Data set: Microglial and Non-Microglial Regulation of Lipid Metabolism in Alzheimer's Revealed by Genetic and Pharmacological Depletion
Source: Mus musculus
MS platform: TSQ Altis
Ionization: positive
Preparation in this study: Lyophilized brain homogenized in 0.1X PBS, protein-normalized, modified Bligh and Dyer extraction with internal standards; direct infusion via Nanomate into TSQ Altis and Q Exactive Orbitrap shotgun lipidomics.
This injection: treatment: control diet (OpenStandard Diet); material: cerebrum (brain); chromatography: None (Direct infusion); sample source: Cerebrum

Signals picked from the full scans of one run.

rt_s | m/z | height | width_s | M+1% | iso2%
380 | 731.4 | 4.1e5 | 30 | - | -
380 | 921.8 | 3.5e5 | 26 | - | -
380 | 721.3 | 3.2e5 | 30 | - | -
380 | 962.7 | 3.1e5 | 34 | - | -
380 | 919.6 | 3.0e5 | 13 | 75 | -
380 | 829.8 | 2.9e5 | 5 | - | -
380 | 698.9 | 2.9e5 | 9 | - | -
380 | 966.2 | 2.8e5 | 18 | - | -
380 | 716.6 | 2.7e5 | 42 | - | -
380 | 974.5 | 2.6e5 | 18 | - | -
381 | 777.4 | 5.7e5 | 11 | - | -
381 | 975.5 | 3.4e5 | 29 | 69 | -
381 | 633.1 | 3.1e5 | 9 | - | -
381 | 633.7 | 2.7e5 | 14 | - | -
381 | 655.2 | 2.7e5 | 33 | - | -
381 | 714.7 | 2.6e5 | 11 | - | -
381 | 639.3 | 2.5e5 | 35 | - | -
382 | 889.8 | 2.6e5 | 16 | - | -
382 | 829.0 | 2.6e5 | 7 | - | -
382 | 706.8 | 2.5e5 | 11 | - | -
382 | 830.3 | 4.2e5 | 5 | - | -
382 | 861.1 | 2.9e5 | 6 | - | -
382 | 685.5 | 2.8e5 | 48 | - | -
382 | 915.4 | 2.6e5 | 4 | - | -
382 | 912.2 | 2.6e5 | 14 | - | -
382 | 944.6 | 2.6e5 | 26 | - | -
383 | 935.6 | 3.9e5 | 6 | - | -
383 | 701.5 | 3.4e5 | 107 | - | -
384 | 906.4 | 2.5e5 | 19 | - | -
385 | 759.1 | 3.6e5 | 6 | - | -
385 | 709.3 | 2.7e5 | 13 | - | -
385 | 649.0 | 2.5e5 | 21 | - | -
386 | 653.4 | 4.3e5 | 7 | - | -
386 | 707.9 | 2.9e5 | 6 | - | -
386 | 865.1 | 2.8e5 | 9 | - | -
386 | 874.1 | 2.8e5 | 11 | - | -
386 | 963.8 | 3.0e5 | 14 | - | -
386 | 689.6 | 2.7e5 | 35 | - | -
386 | 645.9 | 2.7e5 | 6 | - | -
386 | 637.0 | 2.6e5 | 4 | - | -
387 | 601.6 | 7.3e5 | 4 | - | -
387 | 872.0 | 2.5e5 | 34 | - | -
387 | 978.8 | 2.4e5 | 13 | - | -
388 | 992.1 | 3.3e5 | 16 | - | -
388 | 652.8 | 3.0e5 | 16 | - | -
388 | 690.6 | 2.6e5 | 17 | - | -
389 | 941.1 | 3.0e5 | 15 | - | -
389 | 721.1 | 2.8e5 | 11 | - | -
389 | 964.5 | 2.8e5 | 12 | - | -
389 | 603.9 | 2.5e5 | 8 | - | -
390 | 748.9 | 4.4e5 | 10 | - | -
390 | 710.9 | 3.8e5 | 11 | 73 | -
390 | 827.7 | 2.9e5 | 6 | - | -
390 | 862.4 | 2.8e5 | 6 | - | -
390 | 859.3 | 2.8e5 | 20 | - | -
390 | 956.5 | 2.7e5 | 42 | - | -
390 | 896.6 | 5.8e5 | 13 | - | -
390 | 750.2 | 4.6e5 | 7 | - | -
390 | 970.0 | 2.8e5 | 26 | - | -
390 | 868.3 | 2.6e5 | 15 | - | -
391 | 950.8 | 3.1e5 | 20 | - | -
391 | 869.3 | 2.7e5 | 32 | - | -
391 | 659.1 | 2.6e5 | 29 | - | -
392 | 747.6 | 5.5e5 | 6 | - | -
392 | 615.8 | 3.7e5 | 19 | - | -
392 | 632.9 | 2.7e5 | 9 | - | -
392 | 887.9 | 2.6e5 | 6 | - | -
393 | 669.4 | 9.4e5 | 6 | - | -
393 | 828.3 | 4.2e5 | 13 | - | -
393 | 731.7 | 3.6e5 | 26 | - | -
393 | 671.4 | 3.1e5 | 28 | - | -
393 | 888.8 | 2.6e5 | 9 | - | -
393 | 861.0 | 2.6e5 | 7 | - | -
393 | 877.1 | 2.6e5 | 4 | - | -
394 | 935.7 | 4.4e5 | 6 | - | -
394 | 852.5 | 4.1e5 | 16 | - | -
394 | 730.6 | 4.1e5 | 6 | - | -
394 | 890.8 | 2.8e5 | 12 | - | -
394 | 912.0 | 2.7e5 | 10 | - | -
394 | 910.3 | 2.5e5 | 7 | - | -
394 | 651.1 | 2.8e5 | 11 | - | -
394 | 907.3 | 2.7e5 | 20 | - | -
394 | 718.9 | 2.7e5 | 6 | - | -
394 | 881.8 | 2.7e5 | 29 | - | -
394 | 635.2 | 2.6e5 | 18 | - | -
395 | 750.9 | 4.4e5 | 10 | - | -
395 | 829.1 | 2.8e5 | 8 | - | -
395 | 896.0 | 2.7e5 | 10 | - | -
395 | 946.8 | 2.6e5 | 34 | - | -
396 | 617.1 | 2.6e5 | 9 | - | -
397 | 724.9 | 4.2e5 | 9 | - | -
397 | 687.1 | 2.5e5 | 22 | - | -
398 | 659.5 | 6.6e5 | 2 | 63 | -
398 | 613.5 | 3.2e5 | 33 | - | -
399 | 900.7 | 3.5e5 | 14 | - | -
399 | 655.4 | 3.2e5 | 14 | - | -
399 | 733.2 | 2.9e5 | 13 | - | -
399 | 920.5 | 2.8e5 | 18 | - | -
399 | 657.5 | 2.8e5 | 34 | - | -
399 | 691.2 | 2.6e5 | 15 | - | -
399 | 864.1 | 2.5e5 | 13 | - | -
400 | 954.6 | 2.5e5 | 13 | - | -
401 | 879.7 | 5.2e5 | 6 | - | -
401 | 751.3 | 4.3e5 | 11 | - | -
401 | 674.7 | 3.8e5 | 14 | - | -
401 | 985.7 | 2.7e5 | 26 | - | -
401 | 985.0 | 2.6e5 | 5 | - | -
402 | 778.2 | 6.5e5 | 5 | - | -
402 | 749.6 | 4.2e5 | 6 | - | -
402 | 942.9 | 3.8e5 | 10 | - | -
402 | 729.4 | 2.7e5 | 24 | - | -
403 | 625.8 | 3.0e5 | 7 | - | -
403 | 621.1 | 2.8e5 | 17 | - | -
403 | 726.2 | 2.7e5 | 12 | - | -
403 | 663.4 | 2.6e5 | 14 | - | -
404 | 964.0 | 4.1e5 | 21 | - | -
404 | 847.1 | 3.6e5 | 7 | - | -
404 | 926.9 | 3.0e5 | 18 | - | -
404 | 638.4 | 2.7e5 | 42 | - | -
405 | 911.4 | 3.0e5 | 14 | - | -
405 | 974.4 | 2.7e5 | 14 | - | -
405 | 689.5 | 2.7e5 | 21 | - | -
405 | 996.7 | 2.7e5 | 26 | - | -
405 | 991.2 | 2.4e5 | 18 | - | -
406 | 747.7 | 4.5e5 | 10 | - | -
406 | 830.4 | 4.3e5 | 6 | - | -
406 | 878.4 | 3.3e5 | 10 | - | -
406 | 870.4 | 3.0e5 | 7 | - | -
406 | 918.8 | 2.7e5 | 18 | - | -
406 | 640.6 | 3.2e5 | 4 | - | -
406 | 896.9 | 2.7e5 | 6 | - | -
406 | 922.6 | 2.6e5 | 8 | - | -
407 | 672.7 | 5.5e5 | 4 | - | -
407 | 700.7 | 4.0e5 | 15 | - | -
407 | 938.7 | 3.3e5 | 22 | - | -
407 | 866.0 | 3.0e5 | 4 | - | -
407 | 986.4 | 2.5e5 | 42 | - | -
408 | 906.1 | 4.1e5 | 9 | - | -
408 | 898.2 | 2.9e5 | 6 | - | -
408 | 950.2 | 2.5e5 | 19 | - | -
409 | 621.4 | 2.8e5 | 6 | - | -
409 | 883.1 | 2.8e5 | 12 | - | -
410 | 857.3 | 3.2e5 | 4 | 87 | -
410 | 699.0 | 3.2e5 | 5 | - | -
410 | 901.6 | 3.0e5 | 14 | - | -
410 | 726.9 | 2.7e5 | 20 | - | -
410 | 929.5 | 2.5e5 | 17 | - | -
411 | 675.2 | 4.1e5 | 22 | - | -
411 | 966.1 | 3.0e5 | 15 | - | -
411 | 704.9 | 2.9e5 | 10 | - | -
411 | 704.0 | 2.4e5 | 11 | - | -
412 | 926.1 | 3.0e5 | 12 | - | -
412 | 892.2 | 2.5e5 | 12 | - | -
413 | 889.4 | 4.0e5 | 20 | - | -
413 | 887.9 | 2.9e5 | 4 | - | -
413 | 659.2 | 2.6e5 | 10 | - | -
413 | 946.8 | 2.5e5 | 11 | - | -
414 | 826.7 | 4.6e5 | 33 | - | -
416 | 627.6 | 4.8e5 | 6 | - | -
417 | 958.3 | 2.8e5 | 30 | - | -
